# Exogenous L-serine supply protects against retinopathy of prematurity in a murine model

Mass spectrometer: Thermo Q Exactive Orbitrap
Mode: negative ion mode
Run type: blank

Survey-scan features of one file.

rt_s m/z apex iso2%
1308 180.9901 2.0e4 -
1308 375.8681 1.9e4 -
1308 145.9822 1.4e4 -
1308 300.8712 1.4e4 -
1308 367.8808 1.3e4 -
1308 750.7077 1.1e4 -
1308 697.7257 1.1e4 -
1308 516.7972 1.0e4 -
1308 372.8771 9.8e3 -
1308 266.9126 9.8e3 -
1308 78.3638 9.3e3 -
1308 312.9131 8.7e3 -
1308 500.8235 8.2e3 -
1308 262.9063 7.7e3 -
1308 758.6943 7.2e3 -
1308 156.9536 6.8e3 -
1308 88.4655 6.8e3 -
1308 118.9408 6.5e3 -
1308 134.0077 6.4e3 -
1309 94.9626 3.8e4 -
1309 434.8128 1.1e4 -
1309 138.9102 9.3e3 -
1309 778.6899 7.7e3 -
1309 88.4670 6.9e3 -
1309 69.8993 6.7e3 -
1309 353.8645 6.6e3 -
1309 134.0088 6.4e3 -
1309 100.6553 6.4e3 -
1309 656.7518 6.4e3 -
1311 134.9717 4.4e4 -
1311 355.8719 3.2e4 -
1311 408.8536 2.4e4 -
1311 162.9970 2.3e4 -
1311 188.9643 1.9e4 -
1311 644.7440 1.7e4 -
1311 122.9914 1.5e4 -
1311 660.7179 1.4e4 -
1311 204.9660 1.4e4 -
1311 872.6454 1.4e4 -
1311 628.7699 1.4e4 -
1311 856.6719 1.2e4 -
1311 562.7976 1.2e4 -
1311 206.8361 1.2e4 -
1311 188.8919 1.1e4 -
1311 188.9860 1.1e4 -
1311 244.9306 9.8e3 -
1311 228.9944 9.0e3 -
1311 506.8313 8.5e3 -
1311 469.8231 8.3e3 -
1311 962.6354 7.8e3 -
1311 78.3654 7.6e3 -
1311 978.6093 7.5e3 -
1311 689.7372 7.4e3 -
1311 733.6969 7.3e3 -
1311 888.6197 7.1e3 -
1311 599.7482 6.8e3 -
1311 184.9342 6.8e3 -
1311 178.9768 6.6e3 -
1311 224.9148 6.4e3 -
1311 306.8667 6.4e3 -
1312 196.9641 1.4e4 -
1312 347.8847 1.2e4 -
1312 384.8151 9.7e3 -
1312 178.9616 9.7e3 -
1312 227.0346 8.3e3 -
1312 611.7575 8.0e3 -
1312 84.4556 7.9e3 -
1312 114.9999 7.6e3 -
1312 312.8807 7.2e3 -
1312 619.7446 6.6e3 -
1313 183.9334 1.2e4 -
1313 672.7257 7.4e3 -
1313 139.9435 7.2e3 -
1315 391.8418 1.1e4 -
1315 668.7044 9.5e3 -
1315 782.6547 8.4e3 -
1315 680.7141 6.3e3 -
1316 100.9663 1.1e4 -
1316 84.4551 7.9e3 -
1317 117.9615 1.1e4 -
1317 379.8325 6.8e3 -
1320 493.7837 9.5e3 -
1320 485.7968 8.5e3 -
1323 676.6913 8.2e3 -
1323 84.4570 7.0e3 -
1324 116.9807 1.1e4 -
1324 570.7272 7.8e3 -
1324 101.9796 7.0e3 -
1326 101.0050 6.9e3 -
1327 501.7710 7.3e3 -
1330 504.7552 7.9e3 -
1331 117.9534 6.4e3 -
1332 398.7909 1.3e4 -
1332 101.0051 8.0e3 -
1334 156.9427 1.1e4 -
1337 94.9959 4.3e4 -
1337 358.7985 1.2e4 -
1338 464.7627 1.6e4 -
1338 119.0392 1.5e4 -
1338 84.4560 6.8e3 -
1339 245.0534 2.3e4 -
1339 246.0487 6.5e3 -
1341 201.0634 1.2e4 -
1341 86.0235 1.1e4 -
1341 119.0236 9.4e3 -
1341 164.0452 7.3e3 -
1341 99.0187 7.1e3 -
1341 106.0198 7.0e3 -
1341 228.0879 6.6e3 -
1341 117.0192 6.5e3 -
1341 140.0452 6.3e3 -
1342 122.0346 4.3e4 -
1342 157.0506 2.3e4 -
1342 130.0397 2.2e4 -
1342 118.0397 1.9e4 -
1342 90.0086 1.9e4 -
1342 162.0659 1.4e4 -
1342 172.0615 1.1e4 -
1342 133.0394 1.1e4 -
1342 116.0240 1.1e4 -
1342 160.0502 9.8e3 -
1342 193.1036 9.2e3 -
1342 201.0769 8.1e3 -
1342 225.0882 7.6e3 -
1342 156.0553 7.1e3 -
1342 205.0717 6.9e3 -
1342 203.0925 6.9e3 -
1342 196.0616 6.8e3 -
1342 160.0615 6.8e3 -
1342 204.0878 6.6e3 -
1345 84.4572 6.4e3 -
1346 185.0894 2.6e4 -
1346 229.0795 2.0e4 -
1346 230.0747 1.3e4 -
1346 319.0624 9.1e3 -
1348 120.0189 3.5e4 -
1348 253.0677 7.4e3 -
1349 161.0456 1.0e4 -
1349 237.0937 6.8e3 -
1352 118.9917 1.5e4 -
1353 211.0590 9.6e3 -
1355 121.0197 6.3e3 -
1356 119.0391 1.5e4 -
1356 205.0934 1.3e4 -
1356 76.9811 1.1e4 -
1356 149.0454 8.8e3 -
1356 156.0764 7.3e3 -
1357 138.0921 3.3e4 -
1357 195.0850 1.7e4 -
1357 178.0584 1.0e4 -
1357 136.9351 7.6e3 -
1360 172.9155 1.7e4 -
1360 76.9567 1.3e4 -
1360 182.1079 8.3e3 -
1360 154.9140 7.1e3 -
1362 174.1064 1.4e4 -
1362 221.0674 7.8e3 -
1363 120.0189 3.7e4 -
1364 172.9983 1.4e4 -
1364 119.0396 1.3e4 -
1364 76.9812 1.1e4 -
1366 149.0455 9.9e3 -
1366 119.0236 8.7e3 -
1368 376.8119 6.4e3 -
1370 121.0198 6.3e3 -
1371 120.0189 3.2e4 -
1374 121.0197 7.3e3 -
1375 94.9629 4.1e4 -
1375 118.9927 1.3e4 -
1375 149.0456 1.0e4 -
1379 118.9169 8.9e3 -
1379 154.9133 6.8e3 -
1381 118.9918 1.6e4 -
1381 360.8380 7.1e3 -
1384 120.0189 3.7e4 -
1385 294.8662 7.1e3 -
1386 215.8365 3.9e4 -
1388 172.9163 1.9e4 -
1388 254.8736 1.5e4 -
1388 76.9568 1.0e4 -
1388 332.8510 9.4e3 -
1393 172.9974 1.9e4 -
1393 119.0389 1.7e4 -
1393 76.9808 1.3e4 -
1393 154.9806 9.3e3 -
1397 94.9964 3.3e4 -
1397 172.9151 2.6e4 -
1397 159.1125 2.3e4 -
1397 76.9564 1.3e4 -
1397 218.9750 6.3e3 -
1399 344.8521 6.8e3 -
1400 216.9175 6.4e3 -
1402 145.0506 1.1e4 -
1403 76.9811 1.1e4 -
1404 147.0284 6.7e3 -
1406 232.8945 8.7e3 -
1407 94.9954 1.9e4 -
1407 118.9923 1.6e4 -
1407 84.4534 6.7e3 -
1411 218.9750 7.6e3 -
